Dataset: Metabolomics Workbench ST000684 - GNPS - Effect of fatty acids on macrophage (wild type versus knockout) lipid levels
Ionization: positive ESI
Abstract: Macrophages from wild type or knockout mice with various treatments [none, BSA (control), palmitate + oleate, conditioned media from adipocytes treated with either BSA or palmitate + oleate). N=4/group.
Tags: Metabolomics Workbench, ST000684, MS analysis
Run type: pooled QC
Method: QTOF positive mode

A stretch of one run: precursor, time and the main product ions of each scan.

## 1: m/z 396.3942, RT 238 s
mass/charge	59.062	295.198	364.333	379.316	396.395
Abund	100	3	4	5	81

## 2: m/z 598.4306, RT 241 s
mass/charge	405.373	429.373	527.457	527.484	545.388	545.495	563.501	581.406	581.511	598.437
Abund	69	6	4	11	8	35	26	6	42	100

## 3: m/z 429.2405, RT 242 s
mass/charge	59.063	159.084	165.088	394.376	411.379	412.322	412.385	429.241
Abund	2	1	2	1	1	1	2	100

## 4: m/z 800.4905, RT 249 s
mass/charge	59.062	149.024	150.026	167.034	184.072	391.282	392.287	393.292	413.267	782.573
Abund	5	9	5	3	20	22	36	23	6	100

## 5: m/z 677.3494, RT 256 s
mass/charge	59.063	184.076	579.539	615.218	616.193	617.178	617.342	617.404	617.451	677.348
Abund	8	2	3	2	2	44	2	4	3	100

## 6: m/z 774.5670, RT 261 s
mass/charge	184.073	756.557	774.567
Abund	23	100	68

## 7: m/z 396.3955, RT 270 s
mass/charge	59.063	59.084	338.334	396.393
Abund	100	3	6	100

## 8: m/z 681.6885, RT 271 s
mass/charge	59.063	344.351	377.102	621.312	621.355	621.388	621.419	621.441	622.304	681.682
Abund	6	74	3	100	3	6	4	4	6	10

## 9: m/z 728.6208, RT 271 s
mass/charge	113.132	149.021	167.033	184.066	261.149	279.156	338.337	391.286	693.427	693.463
Abund	5	27	8	6	3	11	7	100	3	3

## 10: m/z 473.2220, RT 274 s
mass/charge	147.020	147.116	165.030	210.992	229.002	305.034	361.097	361.194	417.160	473.223
Abund	12	4	5	3	5	5	13	3	100	46

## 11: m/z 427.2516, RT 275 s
mass/charge	59.061	88.111	164.985	179.000	247.068	263.059	329.142	409.349	410.401	427.251
Abund	2	8	13	28	13	5	3	3	4	100

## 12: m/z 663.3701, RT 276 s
mass/charge	59.066	184.072	185.079	186.078	495.270	603.439	605.313	622.315	646.512	663.376
Abund	6	97	30	11	4	4	14	4	5	100

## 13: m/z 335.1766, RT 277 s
mass/charge	149.022	213.166	215.137	223.056	243.173	271.210	277.138	279.113	283.145	335.175
Abund	9	10	7	6	18	25	5	25	11	100

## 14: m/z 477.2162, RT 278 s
mass/charge	215.142	223.051	243.174	271.205	279.114	305.032	335.177	361.097	417.160	477.218
Abund	10	14	4	17	29	13	53	35	100	6

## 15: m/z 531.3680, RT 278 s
mass/charge	59.064	119.085	247.231	411.151	448.271	454.416	477.401	495.439	496.404	531.375
Abund	11	2	3	3	3	2	2	2	5	100

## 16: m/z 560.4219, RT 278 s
mass/charge	88.113	385.355	397.305	511.442	525.420	525.465	542.435	542.476	543.486	560.422
Abund	25	6	20	5	21	3	10	12	15	100

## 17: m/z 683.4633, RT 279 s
mass/charge	455.130	510.190	511.190	566.251	567.254	621.310	622.311	623.318	624.440	643.293
Abund	3	10	18	6	17	4	18	100	5	7

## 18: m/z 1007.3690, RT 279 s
mass/charge	386.339	386.404	387.203	387.395	509.180	621.312	622.312	895.226	947.476	1007.367
Abund	16	15	15	25	15	59	100	29	19	81

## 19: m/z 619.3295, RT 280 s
mass/charge	339.251	509.188	565.259	601.473	602.505	619.330
Abund	20	100	40	14	41	76

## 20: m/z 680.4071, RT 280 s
mass/charge	59.063	223.051	279.114	335.178	453.122	509.187	565.247	621.313	622.318	678.210
Abund	31	3	3	4	6	25	20	100	4	2

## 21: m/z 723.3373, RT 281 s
mass/charge	102.128	103.087	103.132	509.183	510.189	566.250	621.308	622.313
Abund	27	2	6	3	6	5	22	100

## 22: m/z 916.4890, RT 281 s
mass/charge	509.184	565.246	621.311	638.337	916.494
Abund	6	10	100	41	7

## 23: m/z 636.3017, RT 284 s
mass/charge	184.072	219.172	337.154	339.277	509.189	565.239	601.510	619.294	619.413	621.311
Abund	5	8	11	3	18	18	5	70	5	100

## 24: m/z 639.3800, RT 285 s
mass/charge	279.115	335.178	336.182	453.125	454.128	509.187	510.190	565.250	566.252	622.315
Abund	7	7	9	6	13	18	30	9	38	100

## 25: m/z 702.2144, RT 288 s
mass/charge	184.073	281.051	341.018	355.070	371.102	429.090	445.121	643.290	644.296	702.215
Abund	38	14	20	47	49	32	34	13	24	100

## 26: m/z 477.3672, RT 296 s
mass/charge	59.062	149.023	391.283	399.357	403.362	417.165	417.374	427.361	445.363	459.373
Abund	100	8	7	7	17	10	10	14	57	8

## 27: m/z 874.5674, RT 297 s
mass/charge	575.506	577.516	597.488	601.511	601.532	812.343	856.574	857.473	857.528	874.575
Abund	6	5	18	2	2	1	3	2	4	100

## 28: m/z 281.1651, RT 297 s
mass/charge	121.030	122.030	123.032	149.023	150.026	151.027	205.081	206.091	207.090	281.166
Abund	4	3	3	56	91	100	2	6	13	22

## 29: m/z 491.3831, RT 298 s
mass/charge	59.063	100.110	101.069	101.107	431.259	435.223	459.400	474.287	474.311	491.388
Abund	15	2	2	15	3	14	3	2	7	100

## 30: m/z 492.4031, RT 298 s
mass/charge	101.109	102.128	251.046	307.099	307.114	363.176	411.101	419.236	475.297	492.400
Abund	7	90	8	5	12	26	5	15	35	100

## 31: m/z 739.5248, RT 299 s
mass/charge	514.462	556.463	616.410	638.454	680.471	681.545	681.567	697.528	719.501	739.530
Abund	3	9	8	5	20	5	4	21	2	100

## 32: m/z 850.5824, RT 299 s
mass/charge	184.072	573.487	791.514	832.583
Abund	17	3	2	100

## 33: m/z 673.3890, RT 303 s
mass/charge	119.084	184.065	184.072	395.212	399.246	468.357	496.429	638.456	656.486	673.382
Abund	14	18	20	26	13	21	29	41	100	90

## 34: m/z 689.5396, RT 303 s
mass/charge	184.077	514.459	515.471	622.477	623.481	638.450	639.462	681.557	682.563	689.535
Abund	6	14	5	25	8	34	9	98	18	100

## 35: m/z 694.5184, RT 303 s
mass/charge	280.264	346.008	416.275	448.784	474.468	492.484	579.537	654.418	664.972	694.521
Abund	2	1	3	2	10	9	49	4	7	100

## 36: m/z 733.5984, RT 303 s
mass/charge	184.072	675.545	733.596
Abund	25	100	20

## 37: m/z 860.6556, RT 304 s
mass/charge	59.063	184.071	697.540	784.587	800.502	801.476	801.518	802.585	842.626	843.620
Abund	4	12	7	100	3	5	5	73	4	3

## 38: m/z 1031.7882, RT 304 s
mass/charge	474.488	638.455	641.276	641.310	694.519	697.528	698.535	855.266	972.445	1031.786
Abund	2	4	2	5	4	26	9	2	4	100

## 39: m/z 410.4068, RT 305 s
mass/charge	59.063	132.138	149.021	150.025	151.026	281.164	392.390	393.292	393.369	410.412
Abund	39	24	77	35	43	16	22	100	54	88

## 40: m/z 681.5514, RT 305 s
mass/charge	184.071	453.136	468.483	492.475	498.487	509.181	565.245	621.314	622.479	681.552
Abund	2	1	1	1	11	3	3	18	22	100

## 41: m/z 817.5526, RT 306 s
mass/charge	163.111	219.174	470.230	526.293	576.273	632.332	688.396	744.460	800.521	817.550
Abund	5	14	6	5	12	21	62	18	9	100

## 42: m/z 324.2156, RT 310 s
mass/charge	86.097	149.021	195.119	205.084	223.110	264.135	279.160	282.187	289.172	324.217
Abund	6	45	8	23	9	5	39	4	6	100

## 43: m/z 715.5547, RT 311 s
mass/charge	184.072	524.503	540.474	648.496	664.471	665.477	706.565	707.570	708.576	715.557
Abund	4	16	18	27	25	7	3	100	20	60

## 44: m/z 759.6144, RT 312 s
mass/charge	184.072	701.561	759.613
Abund	23	100	17

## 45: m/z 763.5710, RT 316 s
mass/charge	143.154	184.072	185.075	219.176	220.175	704.526	705.526	723.531	733.506	746.466
Abund	7	19	3	6	4	11	100	3	2	2

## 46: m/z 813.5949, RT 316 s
mass/charge	184.071	185.076	723.546	754.530	754.553	755.542	795.563	795.609	796.521	813.601
Abund	18	3	4	2	6	100	4	15	5	60

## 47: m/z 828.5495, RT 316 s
mass/charge	184.072	810.600
Abund	43	100

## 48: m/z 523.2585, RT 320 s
mass/charge	107.049	131.087	144.055	145.066	159.018	159.080	215.081	253.116	463.296	523.260
Abund	5	5	4	4	8	35	7	5	6	100

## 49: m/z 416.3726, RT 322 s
mass/charge	101.060	111.043	115.074	129.051	143.069	349.317	367.323	399.275	399.349	416.375
Abund	4	13	6	15	21	2	36	2	100	29

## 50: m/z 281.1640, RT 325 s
mass/charge	121.028	122.032	123.033	149.023	150.027	151.028	205.088	206.087	207.093	281.163
Abund	4	5	3	56	87	100	5	9	20	21

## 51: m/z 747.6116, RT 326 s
mass/charge	184.072	301.139	469.365	689.558
Abund	37	42	23	100

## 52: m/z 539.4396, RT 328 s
mass/charge	59.063	88.113	149.097	208.137	217.085	252.119	261.117	481.265	522.406	539.439
Abund	20	9	9	8	7	8	7	11	30	100

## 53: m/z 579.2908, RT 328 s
mass/charge	301.141	561.486	562.485	579.292
Abund	100	2	3	18

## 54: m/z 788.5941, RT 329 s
mass/charge	184.072	730.539	788.591
Abund	14	100	23

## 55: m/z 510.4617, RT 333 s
mass/charge	59.062	452.409	461.383	469.333	475.433	475.451	493.421	493.461	493.476	510.461
Abund	15	3	2	12	2	3	4	2	3	100

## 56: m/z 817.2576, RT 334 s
mass/charge	179.106	184.072	219.173	470.237	688.398	730.547	758.552	759.568	800.522	817.265
Abund	27	28	52	16	17	62	29	97	40	100

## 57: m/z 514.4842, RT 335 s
mass/charge	88.114	113.058	227.087	441.331	461.400	479.347	479.392	497.364	497.429	514.480
Abund	39	24	11	13	34	11	30	21	23	100

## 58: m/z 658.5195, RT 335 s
mass/charge	213.112	399.271	427.300	495.434	495.468	509.448	559.452	600.369	641.533	658.518
Abund	5	14	8	40	6	6	6	3	10	100

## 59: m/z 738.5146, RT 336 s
mass/charge	184.075	554.492	555.490	555.525	597.489	678.503	679.486	703.603	736.183	738.511
Abund	10	4	26	5	100	7	55	4	4	98

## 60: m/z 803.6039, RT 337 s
mass/charge	184.072	203.141	219.174	220.178	221.180	413.268	620.472	730.472	744.466	786.534
Abund	2	3	100	80	21	2	10	4	11	33
